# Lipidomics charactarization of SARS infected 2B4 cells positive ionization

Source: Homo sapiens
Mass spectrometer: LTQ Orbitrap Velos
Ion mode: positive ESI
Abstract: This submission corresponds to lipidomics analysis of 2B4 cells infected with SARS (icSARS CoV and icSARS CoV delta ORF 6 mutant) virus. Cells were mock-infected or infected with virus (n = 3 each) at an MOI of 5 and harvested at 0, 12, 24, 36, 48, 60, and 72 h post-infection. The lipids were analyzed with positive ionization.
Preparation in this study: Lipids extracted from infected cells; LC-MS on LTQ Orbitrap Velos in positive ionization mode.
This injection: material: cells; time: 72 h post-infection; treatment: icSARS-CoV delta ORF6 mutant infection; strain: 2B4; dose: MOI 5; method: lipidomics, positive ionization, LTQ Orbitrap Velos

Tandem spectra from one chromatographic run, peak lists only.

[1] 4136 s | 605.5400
| m/z | rel. int. |
|---|---|
| 135.057 | 8 |
| 149.076 | 8 |
| 247.208 | 24 |
| 248.209 | 13 |
| 265.216 | 100 |
| 266.216 | 61 |
| 267.223 | 34 |
| 321.252 | 22 |
| 322.250 | 15 |
| 339.263 | 8 |
| 340.277 | 12 |
| 341.268 | 12 |
| 530.525 | 13 |
| 531.543 | 18 |

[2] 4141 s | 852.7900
| m/z | rel. int. |
|---|---|
| 524.542 | 2 |
| 549.560 | 2 |
| 550.569 | 5 |
| 551.576 | 25 |
| 552.567 | 58 |
| 553.562 | 39 |
| 577.600 | 34 |
| 578.589 | 100 |
| 579.550 | 78 |
| 580.325 | 3 |
| 606.616 | 5 |
| 607.617 | 4 |
| 834.817 | 7 |
| 835.819 | 10 |

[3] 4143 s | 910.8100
| m/z | rel. int. |
|---|---|
| 283.087 | 22 |
| 313.282 | 6 |
| 564.628 | 8 |
| 580.674 | 10 |
| 625.613 | 10 |
| 626.563 | 20 |
| 627.662 | 21 |
| 628.611 | 23 |
| 649.602 | 19 |
| 650.590 | 100 |
| 651.575 | 9 |
| 654.601 | 12 |
| 892.802 | 13 |
| 893.863 | 15 |

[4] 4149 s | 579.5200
| m/z | rel. int. |
|---|---|
| 239.184 | 61 |
| 240.188 | 50 |
| 241.185 | 21 |
| 247.212 | 16 |
| 248.212 | 29 |
| 265.225 | 64 |
| 266.216 | 100 |
| 267.240 | 69 |
| 314.329 | 28 |
| 315.306 | 17 |
| 322.278 | 18 |
| 323.279 | 18 |
| 505.588 | 23 |
| 570.870 | 14 |

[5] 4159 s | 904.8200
| m/z | rel. int. |
|---|---|
| 577.681 | 7 |
| 578.635 | 9 |
| 579.534 | 9 |
| 601.614 | 8 |
| 602.569 | 22 |
| 603.569 | 52 |
| 604.570 | 83 |
| 605.568 | 100 |
| 606.574 | 18 |
| 607.595 | 23 |
| 630.583 | 7 |
| 631.669 | 12 |
| 869.926 | 8 |
| 887.860 | 72 |

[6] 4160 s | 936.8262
| m/z | rel. int. |
|---|---|
| 283.031 | 24 |
| 313.328 | 7 |
| 589.612 | 28 |
| 591.597 | 12 |
| 606.587 | 7 |
| 637.591 | 20 |
| 651.682 | 15 |
| 652.631 | 12 |
| 653.654 | 15 |
| 654.618 | 22 |
| 675.624 | 12 |
| 676.589 | 46 |
| 677.657 | 10 |
| 919.871 | 100 |

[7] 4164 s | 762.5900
| m/z | rel. int. |
|---|---|
| 184.014 | 100 |
| 184.996 | 25 |
| 186.018 | 9 |
| 378.422 | 3 |
| 385.311 | 2 |
| 505.389 | 2 |
| 524.406 | 1 |
| 577.578 | 27 |
| 621.530 | 3 |
| 744.687 | 4 |
| 745.839 | 1 |

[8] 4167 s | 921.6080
| m/z | rel. int. |
|---|---|
| 97.101 | 26 |
| 232.939 | 19 |
| 285.261 | 19 |
| 323.775 | 20 |
| 335.926 | 20 |
| 356.105 | 22 |
| 372.995 | 20 |
| 603.524 | 51 |
| 617.547 | 75 |
| 625.518 | 47 |
| 627.329 | 20 |
| 639.527 | 100 |
| 716.217 | 25 |
| 740.372 | 20 |

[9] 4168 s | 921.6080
| m/z | rel. int. |
|---|---|
| 340.058 | 9 |
| 529.575 | 78 |
| 547.570 | 100 |
| 548.233 | 3 |
| 590.626 | 2 |
| 591.620 | 3 |
| 611.625 | 4 |
| 617.701 | 4 |
| 625.622 | 32 |
| 639.613 | 58 |
| 653.577 | 3 |
| 655.664 | 3 |
| 903.707 | 3 |
| 904.666 | 14 |

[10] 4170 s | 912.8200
| m/z | rel. int. |
|---|---|
| 283.062 | 29 |
| 564.607 | 13 |
| 565.671 | 16 |
| 627.728 | 44 |
| 628.587 | 98 |
| 629.690 | 11 |
| 630.745 | 32 |
| 631.670 | 22 |
| 651.677 | 23 |
| 652.679 | 100 |
| 653.720 | 25 |
| 656.554 | 15 |
| 894.909 | 82 |
| 895.937 | 85 |

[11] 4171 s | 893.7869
| m/z | rel. int. |
|---|---|
| 313.237 | 16 |
| 369.281 | 4 |
| 563.590 | 100 |
| 579.589 | 6 |
| 592.585 | 6 |
| 593.597 | 11 |
| 594.586 | 8 |
| 611.579 | 51 |
| 619.609 | 4 |
| 637.633 | 6 |
| 651.570 | 26 |
| 653.598 | 16 |
| 875.864 | 9 |
| 876.867 | 5 |

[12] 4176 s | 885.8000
| m/z | rel. int. |
|---|---|
| 537.559 | 22 |
| 538.557 | 32 |
| 564.622 | 4 |
| 601.574 | 4 |
| 603.583 | 3 |
| 611.560 | 7 |
| 612.574 | 17 |
| 625.560 | 6 |
| 626.568 | 6 |
| 628.587 | 4 |
| 867.858 | 4 |
| 868.846 | 100 |
| 869.850 | 3 |
| 885.805 | 3 |
